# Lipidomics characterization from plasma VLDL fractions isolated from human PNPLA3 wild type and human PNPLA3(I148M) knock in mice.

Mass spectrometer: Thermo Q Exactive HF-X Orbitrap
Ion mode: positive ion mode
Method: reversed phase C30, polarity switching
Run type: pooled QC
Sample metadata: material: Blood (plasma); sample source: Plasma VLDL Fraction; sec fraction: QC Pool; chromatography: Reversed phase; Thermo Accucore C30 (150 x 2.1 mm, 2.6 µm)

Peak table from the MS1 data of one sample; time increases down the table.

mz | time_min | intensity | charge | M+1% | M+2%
834.845 | 23.14 | 3.6e5 | - | - | -
1096.111 | 23.16 | 6.4e5 | - | - | -
319.284 | 23.16 | 3.4e5 | - | - | -
256.176 | 23.16 | 3.2e5 | - | - | -
510.478 | 23.16 | 2.5e5 | - | - | -
1066.130 | 23.17 | 4.2e5 | - | - | -
948.899 | 23.17 | 3.3e5 | - | - | -
237.133 | 23.17 | 3.2e5 | - | - | -
717.614 | 23.19 | 5.1e5 | - | - | -
1141.140 | 23.19 | 3.7e5 | - | - | -
272.970 | 23.19 | 3.0e5 | - | - | -
723.724 | 23.19 | 3.0e5 | - | - | -
944.901 | 23.20 | 7.1e5 | 1 | 53 | -
876.759 | 23.20 | 5.2e5 | - | - | -
730.659 | 23.20 | 4.3e5 | - | - | -
231.145 | 23.20 | 4.3e5 | - | - | -
254.124 | 23.20 | 4.2e5 | - | - | -
639.630 | 23.20 | 3.8e5 | - | - | -
985.995 | 23.20 | 3.8e5 | - | - | -
300.202 | 23.20 | 3.6e5 | - | - | -
806.815 | 23.20 | 3.5e5 | - | - | -
540.448 | 23.20 | 3.2e5 | - | - | -
260.135 | 23.20 | 2.8e5 | - | - | -
785.689 | 23.22 | 8.7e5 | - | - | -
1068.079 | 23.22 | 7.2e5 | - | - | -
924.968 | 23.22 | 6.2e5 | - | - | -
830.852 | 23.22 | 5.2e5 | - | - | -
980.019 | 23.22 | 4.6e5 | - | - | -
971.949 | 23.22 | 4.1e5 | - | - | -
659.602 | 23.22 | 4.0e5 | - | - | -
648.630 | 23.22 | 3.8e5 | - | - | -
1054.094 | 23.22 | 3.7e5 | - | - | -
425.366 | 23.22 | 3.5e5 | - | - | -
266.173 | 23.22 | 3.4e5 | - | - | -
772.675 | 23.22 | 3.3e5 | - | - | -
400.321 | 23.22 | 2.8e5 | - | - | -
994.075 | 23.23 | 1.1e6 | - | - | -
1133.224 | 23.23 | 3.1e5 | - | - | -
668.617 | 23.25 | 1.2e6 | - | - | -
873.881 | 23.25 | 3.5e5 | - | - | -
390.298 | 23.25 | 3.2e5 | - | - | -
550.541 | 23.25 | 2.9e5 | - | - | -
341.111 | 23.25 | 2.6e5 | - | - | -
1239.251 | 23.25 | 2.6e5 | - | - | -
1027.915 | 23.26 | 2.4e5 | - | - | -
328.254 | 23.28 | 2.9e5 | - | - | -
955.010 | 23.29 | 3.9e5 | - | - | -
232.112 | 23.29 | 3.6e5 | - | - | -
1152.170 | 23.29 | 3.5e5 | - | - | -
255.075 | 23.29 | 3.2e5 | - | - | -
910.981 | 23.30 | 4.4e5 | - | - | -
664.645 | 23.30 | 4.0e5 | - | - | -
1051.138 | 23.30 | 3.6e5 | - | - | -
344.176 | 23.30 | 3.4e5 | - | - | -
926.979 | 23.30 | 2.9e5 | - | - | -
996.016 | 23.32 | 5.5e5 | - | - | -
1036.081 | 23.32 | 5.1e5 | - | - | -
363.310 | 23.32 | 4.5e5 | - | - | -
815.815 | 23.32 | 3.6e5 | - | - | -
743.678 | 23.32 | 3.6e5 | - | - | -
503.494 | 23.32 | 3.3e5 | - | - | -
1113.109 | 23.33 | 4.7e5 | - | - | -
778.784 | 23.33 | 3.9e5 | - | - | -
676.662 | 23.33 | 3.2e5 | - | - | -
443.334 | 23.33 | 2.5e5 | - | - | -
685.695 | 23.33 | 2.5e5 | - | - | -
859.762 | 23.35 | 6.2e5 | - | - | -
593.590 | 23.35 | 5.7e5 | - | - | -
951.988 | 23.35 | 3.9e5 | - | - | -
272.155 | 23.35 | 3.8e5 | - | - | -
311.144 | 23.35 | 3.3e5 | - | - | -
898.950 | 23.35 | 3.2e5 | - | - | -
751.756 | 23.35 | 2.5e5 | - | - | -
507.514 | 23.35 | 2.5e5 | - | - | -
918.885 | 23.36 | 6.8e5 | 1 | 77 | -
276.107 | 23.36 | 5.5e5 | - | - | -
983.041 | 23.36 | 4.0e5 | - | - | -
843.847 | 23.36 | 3.3e5 | - | - | -
226.174 | 23.36 | 3.0e5 | - | - | -
241.096 | 23.36 | 3.0e5 | - | - | -
740.701 | 23.38 | 2.8e5 | - | - | -
923.959 | 23.38 | 2.6e5 | - | - | -
234.097 | 23.39 | 8.9e5 | - | - | -
957.964 | 23.39 | 3.8e5 | - | - | -
204.117 | 23.39 | 3.2e5 | - | - | -
211.180 | 23.39 | 2.9e5 | - | - | -
551.241 | 23.41 | 3.7e5 | - | - | -
243.145 | 23.41 | 3.3e5 | - | - | -
341.266 | 23.41 | 2.8e5 | - | - | -
283.213 | 23.41 | 2.6e5 | - | - | -
1035.077 | 23.42 | 4.5e5 | - | - | -
455.377 | 23.42 | 3.6e5 | - | - | -
1064.112 | 23.42 | 3.2e5 | - | - | -
1156.157 | 23.44 | 4.1e5 | - | - | -
718.727 | 23.44 | 3.2e5 | - | - | -
966.980 | 23.45 | 4.6e5 | - | - | -
648.630 | 23.45 | 4.0e5 | - | - | -
269.197 | 23.45 | 3.3e5 | - | - | -
873.881 | 23.45 | 2.9e5 | - | - | -
760.220 | 23.45 | 2.6e5 | - | - | -
